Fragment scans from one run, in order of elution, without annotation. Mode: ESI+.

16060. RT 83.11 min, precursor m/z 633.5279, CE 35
232.087 / 24; 281.115 / 21; 299.078 / 73; 316.952 / 34; 439.709 / 21;
453.524 / 5; 520.663 / 59; 578.029 / 10; 615.550 / 100

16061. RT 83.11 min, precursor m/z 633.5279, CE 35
263.847 / 7; 298.932 / 9; 300.013 / 28; 316.898 / 18; 317.820 / 27;
334.857 / 10; 337.241 / 37; 461.724 / 21; 508.662 / 24; 521.266 / 38;
539.491 / 65; 563.928 / 5; 567.164 / 52; 579.709 / 25; 603.035 / 31;
616.596 / 100

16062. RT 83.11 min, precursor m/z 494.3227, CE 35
184.124 / 22; 476.368 / 100

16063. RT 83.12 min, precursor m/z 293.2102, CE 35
94.857 / 4; 144.937 / 2; 149.088 / 6; 153.123 / 3; 163.055 / 5;
165.082 / 5; 171.014 / 12; 187.231 / 3; 202.215 / 2; 217.238 / 4;
223.090 / 51; 257.243 / 14; 257.895 / 3; 275.264 / 100

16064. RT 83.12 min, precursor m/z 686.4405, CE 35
308.025 / 4; 326.270 / 26; 335.944 / 5; 344.013 / 16; 352.225 / 11;
353.918 / 18; 356.141 / 3; 369.258 / 9; 370.291 / 28; 372.211 / 15;
401.663 / 6; 402.325 / 5; 497.185 / 4; 498.152 / 39; 498.810 / 8;
514.015 / 53; 524.526 / 7; 526.056 / 16; 542.457 / 29; 543.266 / 68;
544.256 / 100; 641.835 / 3

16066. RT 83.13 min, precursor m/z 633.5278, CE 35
218.936 / 28; 281.292 / 23; 282.132 / 16; 283.794 / 12; 298.873 / 17;
305.834 / 49; 316.892 / 32; 379.201 / 18; 402.425 / 14; 408.357 / 31;
432.359 / 14; 440.285 / 11; 452.178 / 9; 470.351 / 12; 475.762 / 9;
477.583 / 8; 573.405 / 11; 579.562 / 10; 598.726 / 9; 616.525 / 100;
617.420 / 16; 625.101 / 14

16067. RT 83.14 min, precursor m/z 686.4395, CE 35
298.299 / 6; 326.161 / 22; 344.170 / 10; 351.339 / 5; 352.197 / 10;
353.915 / 17; 356.068 / 7; 369.259 / 16; 370.277 / 32; 371.791 / 27;
402.158 / 5; 498.089 / 53; 513.246 / 12; 514.150 / 87; 524.426 / 17;
525.976 / 10; 526.708 / 5; 527.640 / 5; 542.257 / 39; 543.247 / 100;
544.294 / 100; 668.063 / 8

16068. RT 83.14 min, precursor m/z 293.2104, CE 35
145.050 / 4; 149.030 / 3; 159.076 / 2; 161.048 / 2; 163.076 / 8;
165.021 / 3; 171.059 / 7; 177.200 / 2; 205.152 / 5; 211.072 / 2;
223.093 / 52; 229.210 / 3; 239.236 / 4; 247.290 / 4; 257.211 / 12;
275.288 / 100

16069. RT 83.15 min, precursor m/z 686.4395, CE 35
326.124 / 9; 326.930 / 4; 333.304 / 5; 351.361 / 10; 352.314 / 4;
353.305 / 10; 355.366 / 4; 370.196 / 16; 371.240 / 100; 372.115 / 12;
387.383 / 5; 402.150 / 4; 403.115 / 5; 498.350 / 4; 514.153 / 26;
515.271 / 22; 524.368 / 8; 525.360 / 4; 542.633 / 5; 543.429 / 38;
544.234 / 56; 545.227 / 33

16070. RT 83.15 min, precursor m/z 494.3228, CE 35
183.989 / 28; 298.863 / 3; 317.135 / 2; 453.086 / 3; 476.453 / 100;
485.987 / 5

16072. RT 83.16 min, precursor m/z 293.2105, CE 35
124.916 / 3; 145.024 / 4; 148.971 / 5; 153.066 / 3; 157.122 / 2;
159.116 / 4; 163.118 / 7; 165.084 / 6; 171.036 / 9; 183.138 / 2;
223.071 / 54; 251.144 / 3; 257.196 / 10; 275.286 / 100

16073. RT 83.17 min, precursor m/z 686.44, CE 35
326.180 / 24; 344.143 / 9; 352.184 / 6; 353.073 / 6; 353.781 / 17;
355.828 / 8; 369.142 / 9; 370.356 / 50; 371.217 / 8; 372.155 / 10;
387.661 / 5; 399.942 / 5; 402.167 / 7; 498.254 / 38; 514.127 / 98;
524.373 / 16; 526.169 / 10; 542.527 / 33; 543.242 / 86; 544.277 / 100;
650.344 / 7; 667.638 / 7

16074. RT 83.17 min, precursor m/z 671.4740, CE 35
337.248 / 17; 355.280 / 100; 653.382 / 3

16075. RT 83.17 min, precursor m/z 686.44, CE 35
225.900 / 3; 326.195 / 4; 327.150 / 3; 335.290 / 7; 351.102 / 12;
353.259 / 35; 370.160 / 22; 371.235 / 100; 372.162 / 8; 388.262 / 10;
402.142 / 5; 433.265 / 3; 498.090 / 17; 499.153 / 3; 513.947 / 24;
515.039 / 21; 526.870 / 6; 542.357 / 8; 543.164 / 10; 544.350 / 47;
545.245 / 12; 652.171 / 5

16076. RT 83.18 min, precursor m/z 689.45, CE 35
273.225 / 3; 298.927 / 2; 353.364 / 4; 354.382 / 4; 371.371 / 29;
372.254 / 38; 373.330 / 100; 387.763 / 2; 388.968 / 4; 499.230 / 3;
544.315 / 2; 545.323 / 4; 546.315 / 8; 671.419 / 2

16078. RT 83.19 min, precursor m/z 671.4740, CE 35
337.282 / 16; 355.290 / 100; 653.345 / 2

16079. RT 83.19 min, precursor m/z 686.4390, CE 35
326.021 / 6; 327.153 / 4; 343.989 / 7; 351.160 / 11; 352.246 / 8;
353.284 / 23; 354.121 / 5; 370.250 / 28; 371.207 / 100; 371.925 / 11;
388.190 / 4; 498.200 / 17; 499.254 / 5; 514.153 / 38; 515.251 / 13;
524.195 / 6; 526.247 / 11; 542.425 / 15; 543.379 / 20; 544.183 / 56;
545.278 / 18; 669.560 / 5

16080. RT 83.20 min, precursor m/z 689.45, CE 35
231.054 / 5; 335.177 / 4; 336.307 / 2; 353.367 / 8; 355.373 / 4;
357.411 / 3; 371.237 / 31; 372.223 / 14; 373.335 / 100; 388.405 / 3;
389.103 / 4; 389.919 / 2; 390.944 / 4; 516.071 / 5; 545.114 / 2;
546.329 / 6

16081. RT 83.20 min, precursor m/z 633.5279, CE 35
313.375 / 14; 316.755 / 10; 322.131 / 5; 469.150 / 6; 518.988 / 11;
522.375 / 9; 537.325 / 28; 590.455 / 8; 617.408 / 100

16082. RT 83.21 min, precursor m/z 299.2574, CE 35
109.977 / 2; 135.835 / 2; 171.050 / 4; 172.208 / 2; 241.727 / 2;
246.232 / 3; 250.997 / 4; 264.236 / 17; 269.037 / 7; 282.207 / 100;
283.352 / 9

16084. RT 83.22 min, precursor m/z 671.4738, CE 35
307.373 / 4; 319.394 / 2; 337.272 / 20; 355.245 / 100; 653.529 / 3

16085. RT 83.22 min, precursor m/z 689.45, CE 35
353.362 / 4; 354.297 / 5; 371.217 / 25; 372.400 / 16; 373.252 / 100;
389.960 / 2; 544.080 / 4; 545.113 / 6; 546.135 / 3

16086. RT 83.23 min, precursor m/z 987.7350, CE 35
541.771 / 10; 550.889 / 54; 557.914 / 100; 635.423 / 75; 783.094 / 64;
828.909 / 66; 840.972 / 21; 888.261 / 17

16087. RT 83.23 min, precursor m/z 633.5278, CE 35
295.216 / 18; 337.406 / 100; 341.410 / 4; 369.184 / 6; 391.054 / 9;
470.476 / 41; 516.266 / 62; 522.143 / 51; 547.512 / 30; 578.492 / 5;
588.859 / 31; 599.046 / 12; 606.457 / 36; 617.180 / 26; 618.544 / 24

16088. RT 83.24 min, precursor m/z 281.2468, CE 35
97.035 / 4; 110.962 / 6; 135.025 / 3; 137.141 / 3; 153.158 / 4;
155.030 / 5; 163.213 / 3; 165.055 / 4; 169.031 / 4; 181.052 / 4;
183.011 / 4; 185.068 / 8; 193.147 / 3; 197.041 / 7; 198.988 / 4;
207.061 / 7; 210.949 / 5; 221.126 / 5; 223.245 / 4; 225.115 / 13;
245.258 / 31; 263.223 / 100

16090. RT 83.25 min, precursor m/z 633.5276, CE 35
189.966 / 45; 262.966 / 14; 311.037 / 25; 318.016 / 18; 332.044 / 20;
367.451 / 14; 416.132 / 16; 439.175 / 13; 451.487 / 13; 464.445 / 12;
469.876 / 17; 490.165 / 21; 517.358 / 14; 522.408 / 40; 566.376 / 18;
588.277 / 28; 590.211 / 18; 591.914 / 26; 599.324 / 48; 617.086 / 100;
618.122 / 28; 626.720 / 13

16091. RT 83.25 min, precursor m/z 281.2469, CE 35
137.122 / 2; 147.051 / 3; 153.003 / 5; 154.965 / 6; 164.943 / 6;
167.170 / 3; 169.012 / 7; 171.090 / 4; 175.203 / 4; 179.098 / 6;
180.946 / 2; 183.074 / 4; 185.108 / 4; 193.196 / 5; 197.011 / 3;
207.224 / 7; 210.870 / 3; 225.221 / 6; 235.256 / 4; 239.164 / 3;
245.278 / 32; 263.246 / 100

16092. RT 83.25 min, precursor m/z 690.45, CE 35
371.346 / 7; 373.195 / 100; 374.305 / 23; 672.500 / 5

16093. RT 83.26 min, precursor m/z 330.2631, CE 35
81.997 / 3; 183.043 / 2; 191.835 / 2; 194.966 / 3; 203.093 / 3;
211.249 / 5; 240.160 / 2; 268.752 / 2; 277.202 / 33; 295.264 / 100;
298.955 / 2; 311.960 / 4; 313.223 / 15

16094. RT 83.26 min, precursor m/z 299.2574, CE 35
246.301 / 3; 264.056 / 7; 269.225 / 2; 282.179 / 100; 283.261 / 6

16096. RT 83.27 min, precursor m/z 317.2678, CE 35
197.116 / 3; 221.203 / 2; 263.252 / 3; 273.198 / 5; 281.258 / 91;
289.353 / 2; 297.338 / 4; 299.132 / 100; 300.134 / 3

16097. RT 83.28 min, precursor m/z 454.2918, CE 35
313.286 / 100; 363.845 / 3; 436.228 / 9

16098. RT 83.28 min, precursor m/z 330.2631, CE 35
183.224 / 3; 185.038 / 2; 277.176 / 18; 295.150 / 100; 299.275 / 3;
312.157 / 14; 313.180 / 16

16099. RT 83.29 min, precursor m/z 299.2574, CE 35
264.312 / 4; 272.326 / 3; 282.138 / 100; 283.168 / 7

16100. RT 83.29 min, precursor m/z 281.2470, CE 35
123.074 / 2; 138.891 / 2; 155.087 / 6; 161.019 / 3; 163.059 / 4;
164.998 / 4; 168.937 / 5; 175.185 / 6; 179.111 / 8; 183.057 / 7;
185.097 / 7; 189.126 / 3; 193.241 / 6; 197.066 / 3; 198.999 / 4;
207.089 / 5; 211.160 / 7; 221.244 / 8; 224.982 / 6; 239.241 / 6;
245.305 / 46; 263.223 / 100

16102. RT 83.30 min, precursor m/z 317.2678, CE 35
263.107 / 3; 281.127 / 68; 299.102 / 100

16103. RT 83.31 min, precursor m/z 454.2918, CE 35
313.286 / 100; 436.300 / 8

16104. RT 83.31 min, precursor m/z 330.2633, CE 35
166.895 / 3; 184.895 / 5; 208.840 / 2; 241.268 / 3; 266.127 / 2;
269.134 / 2; 277.226 / 21; 281.152 / 4; 295.239 / 100; 296.175 / 2;
311.888 / 4; 313.035 / 21

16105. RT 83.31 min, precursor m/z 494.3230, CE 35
184.022 / 27; 185.118 / 4; 299.906 / 2; 339.182 / 3; 453.846 / 2;
476.402 / 85; 477.516 / 100

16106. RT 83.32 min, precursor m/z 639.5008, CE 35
299.343 / 21; 451.269 / 26; 463.087 / 14; 603.414 / 38; 621.183 / 100

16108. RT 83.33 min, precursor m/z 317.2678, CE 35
281.230 / 70; 299.069 / 100

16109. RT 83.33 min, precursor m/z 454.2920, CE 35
215.223 / 2; 222.960 / 3; 242.883 / 12; 373.329 / 4; 378.995 / 3;
393.201 / 6; 394.393 / 15; 408.274 / 3; 419.041 / 3; 422.939 / 5;
436.304 / 100; 445.432 / 4

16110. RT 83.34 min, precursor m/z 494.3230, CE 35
184.142 / 20; 185.000 / 7; 476.405 / 52; 477.476 / 100

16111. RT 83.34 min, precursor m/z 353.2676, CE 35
163.006 / 6; 173.159 / 3; 177.122 / 4; 179.121 / 2; 187.068 / 2;
189.019 / 2; 201.135 / 2; 243.247 / 38; 245.294 / 2; 261.192 / 100;
263.262 / 11; 277.247 / 2; 279.340 / 3; 311.925 / 2; 317.024 / 3;
335.246 / 49

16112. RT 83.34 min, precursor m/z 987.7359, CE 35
520.625 / 41; 670.466 / 21; 671.462 / 38; 674.525 / 15; 753.344 / 24;
836.484 / 32; 969.255 / 100

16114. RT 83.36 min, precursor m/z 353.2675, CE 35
163.019 / 3; 173.188 / 3; 177.002 / 3; 187.118 / 4; 243.273 / 34;
245.261 / 2; 257.257 / 2; 261.308 / 100; 263.207 / 10; 317.204 / 3;
335.385 / 30

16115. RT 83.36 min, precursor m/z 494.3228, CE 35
155.999 / 3; 184.052 / 21; 185.124 / 3; 299.032 / 4; 476.408 / 58;
477.511 / 100

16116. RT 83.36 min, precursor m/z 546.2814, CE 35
269.233 / 6; 361.274 / 100; 388.102 / 6; 448.372 / 2; 505.108 / 7;
528.038 / 19

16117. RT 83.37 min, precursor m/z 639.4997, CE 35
296.990 / 12; 328.917 / 6; 337.239 / 10; 341.308 / 33; 358.377 / 4;
359.380 / 7; 370.957 / 13; 425.204 / 5; 431.385 / 8; 449.835 / 4;
553.239 / 4; 603.334 / 48; 613.972 / 11; 621.050 / 100; 621.769 / 7

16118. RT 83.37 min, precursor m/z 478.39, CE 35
148.935 / 6; 150.958 / 11; 163.069 / 8; 175.147 / 5; 189.233 / 5;
241.300 / 9; 245.283 / 4; 265.219 / 3; 307.249 / 8; 315.279 / 7;
323.340 / 4; 337.393 / 55; 362.989 / 6; 373.782 / 6; 399.113 / 11;
407.478 / 7; 417.355 / 11; 430.743 / 3; 443.332 / 10; 460.215 / 100;
461.486 / 8; 469.485 / 10

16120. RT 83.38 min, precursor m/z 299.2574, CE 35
263.235 / 6; 281.195 / 100

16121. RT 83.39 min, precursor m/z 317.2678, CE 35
217.899 / 4; 264.333 / 11; 274.925 / 3; 277.233 / 7; 282.306 / 53;
300.125 / 100; 301.112 / 4

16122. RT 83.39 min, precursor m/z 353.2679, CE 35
147.121 / 2; 163.107 / 5; 165.194 / 2; 177.152 / 4; 243.266 / 35;
245.257 / 3; 261.203 / 100; 263.176 / 7; 279.108 / 2; 299.048 / 3;
317.164 / 3; 335.356 / 40

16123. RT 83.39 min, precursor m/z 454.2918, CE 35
313.327 / 100; 314.372 / 98; 395.425 / 2; 436.106 / 5; 437.104 / 10

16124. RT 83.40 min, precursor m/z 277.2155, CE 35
92.962 / 14; 121.025 / 16; 131.117 / 10; 135.101 / 47; 145.156 / 9;
146.918 / 11; 149.075 / 64; 161.009 / 10; 163.078 / 37; 167.190 / 9;
175.183 / 17; 177.179 / 18; 181.046 / 19; 185.213 / 9; 195.117 / 21;
207.199 / 20; 217.231 / 11; 221.196 / 35; 231.099 / 18; 235.220 / 30;
241.210 / 46; 259.253 / 100

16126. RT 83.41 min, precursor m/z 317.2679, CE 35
167.154 / 6; 173.022 / 8; 199.255 / 3; 269.239 / 5; 274.852 / 16;
276.917 / 9; 282.167 / 40; 290.282 / 6; 300.135 / 100; 301.329 / 7;
303.906 / 6; 309.727 / 9

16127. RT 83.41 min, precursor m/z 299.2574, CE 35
263.285 / 6; 281.208 / 100

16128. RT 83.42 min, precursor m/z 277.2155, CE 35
106.997 / 27; 121.090 / 35; 135.100 / 92; 149.071 / 100; 159.007 / 22;
161.114 / 18; 163.122 / 91; 175.076 / 21; 177.002 / 24; 181.065 / 31;
185.094 / 28; 195.082 / 44; 199.125 / 18; 203.110 / 16; 207.150 / 32;
213.133 / 24; 217.174 / 19; 221.067 / 62; 231.071 / 44; 235.167 / 49;
241.181 / 86; 259.241 / 74

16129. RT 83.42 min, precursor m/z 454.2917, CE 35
189.094 / 2; 313.374 / 39; 314.328 / 100; 435.960 / 3; 437.067 / 7;
437.676 / 2

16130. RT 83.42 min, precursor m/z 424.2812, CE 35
252.318 / 6; 350.325 / 2; 381.188 / 4; 406.289 / 100

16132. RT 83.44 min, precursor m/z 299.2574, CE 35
263.242 / 6; 281.142 / 100

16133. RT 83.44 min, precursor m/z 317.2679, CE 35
121.147 / 2; 139.946 / 5; 150.952 / 6; 274.165 / 3; 281.081 / 16;
283.255 / 8; 287.021 / 5; 291.065 / 5; 300.114 / 100; 301.121 / 25;
303.283 / 10

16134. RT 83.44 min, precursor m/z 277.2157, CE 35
120.887 / 28; 130.901 / 14; 135.019 / 100; 145.057 / 11; 147.053 / 19;
149.077 / 89; 161.124 / 20; 163.111 / 33; 167.059 / 19; 175.106 / 18;
177.105 / 19; 181.004 / 26; 185.087 / 12; 195.231 / 39; 203.055 / 12;
207.139 / 29; 217.221 / 19; 221.138 / 16; 231.135 / 27; 235.228 / 53;
241.292 / 61; 259.265 / 80

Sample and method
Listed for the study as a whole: food metagenome, blank sample
Instrument: LTQ-FT (Thermo Fisher Scientific)
Sample: organism: food metagenome; food: Pork hum
Dataset: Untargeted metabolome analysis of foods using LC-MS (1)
